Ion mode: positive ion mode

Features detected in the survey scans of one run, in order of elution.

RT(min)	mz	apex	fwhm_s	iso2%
6.45	737.300	4.6e1	4	-
6.47	182.963	6.9e1	29	-
6.47	544.265	6.1e1	8	-
6.48	505.194	5.0e1	4	-
6.50	186.981	7.3e1	5	-
6.52	785.244	5.8e1	4	-
6.52	737.319	5.1e1	19	-
6.53	807.314	6.3e1	3	-
6.55	140.954	1.1e2	29	-
6.55	154.967	6.5e1	2	-
6.56	149.936	5.6e1	5	-
6.56	114.959	5.0e1	31	-
6.57	397.042	1.5e2	4	-
6.57	399.041	8.8e1	3	-
6.57	147.935	8.4e1	24	-
6.59	140.997	8.3e1	10	-
6.60	137.966	7.7e1	59	-
6.60	614.291	7.2e1	4	-
6.61	505.193	6.7e1	3	-
6.61	649.287	6.7e1	4	-
6.61	561.118	4.9e1	3	-
6.62	219.173	8.4e1	4	-
6.62	617.284	5.4e1	3	-
6.63	186.975	8.3e1	10	-
6.63	601.269	7.7e1	4	-
6.64	695.260	5.7e1	4	-
6.64	619.283	4.9e1	5	-
6.65	631.284	6.6e1	6	-
6.65	422.179	6.5e1	4	-
6.65	142.986	4.6e1	7	-
6.66	647.276	1.6e2	5	-
6.66	631.276	8.1e1	4	-
6.68	181.123	6.6e1	3	-
6.69	644.296	1.2e2	4	-
6.69	138.978	1.2e2	5	-
6.70	661.261	5.1e1	4	-
6.71	141.961	6.8e1	5	-
6.72	140.993	9.0e1	7	-
6.75	100.960	4.6e1	19	-
6.76	498.262	2.3e2	4	-
6.76	365.613	6.3e1	4	-
6.77	696.292	5.9e1	3	-
6.81	467.229	7.9e1	5	-
6.81	541.154	5.2e1	3	-
6.82	219.174	7.3e1	3	-
6.82	449.216	5.0e1	4	-
6.83	141.960	6.2e1	3	-
6.84	735.296	9.0e1	8	-
6.84	649.251	5.1e1	4	-
6.85	142.992	4.7e1	21	-
6.86	135.083	6.1e1	3	-
6.87	449.099	1.1e2	4	-
6.87	304.981	1.0e2	4	45
6.87	661.266	4.8e1	5	-
6.88	304.977	8.3e1	3	56
6.88	140.996	7.6e1	10	-
6.89	617.293	5.6e1	5	-
6.91	130.067	5.7e1	3	-
6.92	147.933	7.5e1	7	-
6.93	112.017	1.0e2	8	-
6.99	125.967	6.8e1	209	-
7.01	158.963	8.5e1	28	-
7.02	219.174	5.1e1	4	-
7.04	178.992	5.2e1	16	-
7.04	345.262	5.0e1	4	-
7.05	154.970	6.8e1	5	-
7.05	579.167	6.7e1	4	-
7.07	147.935	8.7e1	25	-
7.09	101.967	8.3e1	293	-
7.11	186.979	9.7e1	3	-
7.12	133.975	5.5e1	3	-
7.15	133.977	6.1e1	10	-
7.16	140.994	9.1e1	15	-
7.16	186.975	8.9e1	4	-
7.18	600.296	8.6e1	7	-
7.18	139.989	7.8e1	84	-
7.18	647.275	6.1e1	6	-
7.19	140.996	8.1e1	2	-
7.21	186.980	6.5e1	3	-
7.22	209.118	1.4e2	4	-
7.22	135.081	9.6e1	4	-
7.26	154.968	7.2e1	78	-
7.26	186.977	7.5e1	3	-
7.31	226.180	7.9e1	4	-
7.32	435.118	1.9e2	5	-
7.32	139.990	8.0e1	72	-
7.32	437.113	7.3e1	5	-
7.34	140.953	1.0e2	40	-
7.34	231.050	5.0e1	6	-
7.35	322.991	1.5e2	5	41
7.37	137.966	8.1e1	77	-
7.39	112.016	1.6e2	4	-
7.39	111.521	5.1e1	4	-
7.39	142.992	4.5e1	22	-
7.45	645.258	6.0e1	2	-
7.47	221.178	1.8e2	6	-
7.48	277.240	2.3e2	5	-
7.48	221.176	2.3e2	5	-
7.48	661.257	1.6e2	7	-
7.49	140.953	9.7e1	20	-
7.51	662.256	7.0e1	6	-
7.51	154.970	7.0e1	6	-
7.52	140.997	8.5e1	4	-
7.52	322.008	7.0e1	5	-
7.52	327.980	6.2e1	5	-
7.52	284.963	5.1e1	4	-
7.53	571.260	1.2e2	6	-
7.53	325.985	7.6e1	4	-
7.53	242.065	5.0e1	4	-
7.54	140.994	1.1e2	21	-
7.55	572.266	5.3e1	6	-
7.59	879.343	1.1e2	8	-
7.59	863.348	4.7e1	5	-
7.59	846.341	2.3e2	7	24
7.59	147.935	9.7e1	63	-
7.60	880.334	5.7e1	6	-
7.61	184.987	1.5e2	329	-
7.61	227.126	4.9e1	5	-
7.62	158.964	8.6e1	65	-
7.64	140.997	7.9e1	6	-
7.64	182.963	7.8e1	73	-
7.64	186.979	7.6e1	4	-
7.65	178.992	5.5e1	29	-
7.65	143.961	2.2e2	542	-
7.65	271.079	4.9e1	7	-
7.68	138.981	1.5e2	402	-
7.69	541.165	5.4e1	4	-
7.69	313.202	5.3e1	7	-
7.71	149.934	8.6e1	128	-
7.72	117.962	1.9e2	378	-
7.72	133.976	5.6e1	32	-
7.72	177.059	4.8e1	2	-
7.73	345.160	6.0e1	7	-
7.75	100.960	4.6e1	33	-
7.84	141.959	5.5e1	38	-
7.86	140.956	9.2e1	3	-
7.88	186.981	7.6e1	13	-
7.88	142.991	4.6e1	28	-
7.90	140.951	8.3e1	6	-
7.99	408.993	8.0e1	8	-
8.01	186.983	6.8e1	10	-
8.02	521.120	1.2e2	6	-
8.02	523.118	5.5e1	6	-
8.03	113.966	5.7e1	20	-
8.04	140.954	9.2e1	22	-
8.10	140.999	6.6e1	4	-
8.16	178.991	5.6e1	41	-
8.17	228.197	5.2e1	7	-
8.19	186.980	7.5e1	18	-
8.25	149.025	4.7e1	85	-
8.27	465.683	7.0e1	15	-
8.28	140.996	8.7e1	11	-
8.29	181.123	2.2e2	9	-
8.29	637.274	7.3e1	12	-
8.29	154.969	7.2e1	107	-
8.30	256.082	1.4e2	11	-
8.30	199.133	6.2e1	9	-
8.31	336.025	2.3e2	10	46
8.31	140.954	1.0e2	63	-
8.31	231.037	9.1e1	10	-
8.31	170.102	6.0e1	7	-
8.31	114.959	4.6e1	63	-
8.33	133.976	4.9e1	13	-
8.34	944.362	6.8e1	14	-
8.35	342.000	1.3e2	10	-
8.36	281.173	7.7e1	5	-
8.36	170.100	5.7e1	5	-
8.36	599.259	6.2e1	14	-
8.41	111.519	4.9e1	14	-
8.41	141.987	4.6e1	16	-
8.42	140.991	1.0e2	4	-
8.42	637.268	4.7e1	3	-
8.46	182.964	6.4e1	18	-
8.51	158.967	6.3e1	8	-
8.51	178.992	4.9e1	10	-
8.52	140.997	8.2e1	10	-
8.55	637.270	4.6e1	13	-
8.55	944.375	4.6e1	4	-
8.56	515.686	6.1e1	11	-
8.56	265.106	5.6e1	16	-
8.57	186.980	8.2e1	18	-
8.58	515.185	1.3e2	17	-
8.58	221.178	8.9e1	6	-
8.58	236.164	6.2e1	9	-
8.59	221.175	8.6e1	11	-
8.62	516.184	7.4e1	16	-
8.63	147.936	1.0e2	76	-
8.63	158.964	6.4e1	25	-
8.66	182.961	5.4e1	5	-
8.69	489.666	5.4e1	4	-
8.74	488.660	2.4e2	19	-
8.77	186.979	7.2e1	5	-
8.78	139.989	7.2e1	32	-
8.78	976.339	5.4e1	16	-
8.80	140.993	1.1e2	11	-
8.80	325.239	6.5e1	19	-
8.81	435.652	4.6e1	6	-
8.82	434.157	2.0e2	18	-
8.82	435.156	1.1e2	19	-
8.85	182.962	5.7e1	6	-
8.85	942.352	5.1e1	4	-
8.86	186.979	7.9e1	5	-
8.86	178.993	6.0e1	31	-
8.87	434.662	8.1e1	8	-
8.87	141.957	4.8e1	8	-
8.89	635.257	1.1e2	15	-
8.89	133.977	5.5e1	22	-
8.99	177.056	1.3e2	19	-
8.99	942.342	4.9e1	9	-
9.02	434.657	5.9e1	6	-
9.05	186.983	7.2e1	16	-
9.07	289.295	1.1e2	7	-
9.07	149.025	1.0e2	18	-
9.07	962.358	5.7e1	11	-
9.10	182.964	6.8e1	49	-
9.12	482.672	2.1e2	23	-
9.12	158.964	6.3e1	34	-
9.14	139.990	7.4e1	110	-
9.16	140.994	9.4e1	4	-
9.16	113.966	5.1e1	122	-
9.19	178.992	4.9e1	22	-
9.19	353.132	4.6e1	16	-
9.20	186.980	7.1e1	17	-
9.20	142.993	4.7e1	12	-
9.23	942.357	7.4e1	4	-
9.24	145.957	9.5e1	51	-
9.24	483.178	7.4e1	5	-
9.26	289.296	9.3e1	12	-
9.29	141.959	5.1e1	57	-
9.30	137.966	7.0e1	124	-
9.31	636.262	5.1e1	16	-
9.35	140.952	6.7e1	6	-
9.36	140.995	1.0e2	27	-
9.36	483.172	6.2e1	8	-
9.37	316.284	6.0e1	5	-
9.38	942.344	6.1e1	26	-
9.46	149.025	4.7e1	40	-
9.47	101.010	9.5e1	454	-
9.47	497.658	7.1e1	24	-
9.47	142.993	5.0e1	7	-
9.49	182.966	5.8e1	6	-
9.51	316.287	2.0e2	18	-
9.51	147.934	9.6e1	6	-
9.52	194.120	4.9e1	18	-
9.54	637.276	5.0e1	6	-
9.56	140.955	7.7e1	27	-
9.56	472.675	5.8e1	27	-
9.57	623.290	1.1e2	5	-
9.57	637.269	5.8e1	9	-
9.58	308.094	5.8e1	7	-
9.61	623.281	9.9e1	2	-
9.61	178.993	4.7e1	43	-
9.62	243.885	5.4e1	12	-
9.66	158.965	4.8e1	16	-
9.67	481.169	9.1e1	12	-
9.67	313.279	5.1e1	3	-
9.68	142.990	5.4e1	7	-
9.71	153.128	4.9e1	24	-
9.71	141.985	4.5e1	6	-
9.72	929.373	9.6e1	21	-
9.73	480.665	1.3e2	26	-
9.73	243.889	5.6e1	24	-
9.74	313.278	5.8e1	14	-
9.75	209.191	2.4e2	27	-
9.75	928.369	1.6e2	21	-
9.75	465.179	1.4e2	27	-
9.76	140.992	1.2e2	4	-
9.77	481.673	5.3e1	8	-
9.78	308.093	6.7e1	18	-
9.78	191.183	5.1e1	7	-
9.79	307.086	6.9e1	16	-
9.81	325.239	5.1e1	4	-
9.87	415.215	7.9e1	18	-
9.87	465.680	5.3e1	10	-
9.87	186.004	4.6e1	13	-
9.89	210.196	4.9e1	4	-
9.89	186.981	6.9e1	30	-
9.89	481.165	6.5e1	4	-
9.89	930.369	4.7e1	7	-
9.90	140.954	6.7e1	11	-
9.90	325.241	4.9e1	19	-
9.91	140.997	9.1e1	9	-
9.96	318.303	1.7e2	27	-
9.96	149.935	9.8e1	124	-
9.96	182.966	5.9e1	4	-
10.00	111.120	8.4e1	25	-
10.01	135.119	1.3e2	26	-
10.01	353.213	1.1e2	12	-
10.03	243.889	5.0e1	5	-
10.03	153.130	4.6e1	14	-
10.04	367.151	7.2e1	4	-
10.04	297.244	7.0e1	20	-
10.04	243.886	5.7e1	18	-
10.05	191.181	1.6e2	25	-
10.05	149.934	9.4e1	11	-
10.05	480.666	6.7e1	5	-
10.05	199.172	5.1e1	14	-
10.06	367.147	8.1e1	8	-
10.06	125.968	5.0e1	55	-
10.06	313.274	5.1e1	16	-
10.07	346.298	8.7e1	25	-
10.09	353.274	5.2e1	13	-
10.10	337.238	2.2e2	29	-
10.11	390.325	5.3e1	18	-
10.12	464.676	1.2e2	9	-
10.12	182.964	6.5e1	24	-
10.15	381.264	1.4e2	25	-
10.16	376.309	7.0e1	23	-
10.17	353.212	9.6e1	12	-
10.17	415.211	6.1e1	6	-
10.18	254.221	5.8e1	16	-
10.18	100.960	5.0e1	17	-
10.18	397.243	4.5e1	3	-
10.19	313.278	5.9e1	16	-
10.25	139.992	7.1e1	5	-
10.26	316.324	9.2e1	11	-
10.28	213.150	1.7e2	25	-
10.28	181.124	1.6e2	25	-
10.29	149.024	5.5e1	19	-
10.29	307.085	4.5e1	14	-
10.30	140.994	1.2e2	19	-
10.30	142.993	5.0e1	30	-
10.32	304.267	1.1e2	12	-
10.32	532.204	6.6e1	12	-
10.32	177.057	5.8e1	25	-
10.32	354.286	4.8e1	25	-
10.33	140.997	8.6e1	5	-
10.34	623.294	8.5e1	3	-
10.34	929.378	6.3e1	18	-
10.34	397.241	5.0e1	10	-
10.38	293.212	8.2e1	8	-
10.39	313.276	5.9e1	31	-
10.39	186.982	6.8e1	28	-
10.39	177.056	5.9e1	30	-
10.42	367.151	6.6e1	4	-
10.43	147.936	1.1e2	47	-
10.43	316.325	9.7e1	19	-
10.44	477.287	1.4e2	11	-
10.46	492.277	8.7e1	19	-
10.46	452.247	4.7e1	12	-
10.52	464.679	6.5e1	17	-
10.54	304.276	9.9e1	7	-
10.55	140.953	5.0e1	16	-
10.57	140.996	1.0e2	12	-
10.58	133.977	6.3e1	16	-
10.58	142.991	4.7e1	6	-
10.60	520.333	6.5e1	4	-
10.61	140.991	1.4e2	12	-
10.65	149.935	9.7e1	38	-
10.76	186.983	6.9e1	39	-
10.77	407.259	1.2e2	76	-
10.83	277.216	6.1e1	6	-
10.84	339.294	1.0e2	5	-
10.86	149.935	8.3e1	12	-
10.87	277.220	6.7e1	13	-
10.89	178.992	4.6e1	12	-
10.92	140.990	1.1e2	7	-
10.92	433.274	6.5e1	5	-
10.93	507.202	6.4e1	6	-
10.93	408.264	6.9e1	6	-
10.93	397.388	5.6e1	22	-
10.93	140.954	5.2e1	8	-
10.94	149.937	9.2e1	5	-
10.95	479.297	8.1e1	9	-
10.96	507.210	7.2e1	13	-
10.96	458.180	4.8e1	5	-
11.00	912.385	4.9e1	5	-
11.03	184.988	1.6e2	193	-
11.04	912.371	5.9e1	24	-
11.04	339.291	1.4e2	22	-
11.04	154.969	5.6e1	86	-
11.04	458.188	5.1e1	7	-
11.05	140.996	8.4e1	9	-
11.06	705.317	6.0e1	4	-
11.06	277.216	5.6e1	13	-
11.09	672.315	1.1e2	10	-
11.10	397.384	6.9e1	8	-
11.11	673.301	1.2e2	19	-
11.11	507.212	8.2e1	15	-
11.12	353.271	6.8e1	19	-
11.13	686.301	4.6e1	10	-
11.15	100.013	1.3e2	472	-
11.15	243.886	8.0e1	8	-
11.15	177.056	6.3e1	22	-
11.18	672.320	9.6e1	13	-
11.18	140.955	5.1e1	7	-
11.23	452.250	5.1e1	4	-
11.24	522.347	7.5e1	5	-
11.24	433.273	7.2e1	4	-
11.25	479.302	9.4e1	14	-
11.25	145.957	9.3e1	199	-
11.25	397.389	8.0e1	15	-
11.26	408.269	8.7e1	31	-
11.26	177.058	5.1e1	3	-
11.26	142.992	4.8e1	26	-
11.26	154.971	5.4e1	15	-
11.31	140.997	7.9e1	6	-
11.32	243.889	6.6e1	4	-
11.38	353.270	6.2e1	4	-
11.40	672.326	6.5e1	4	-
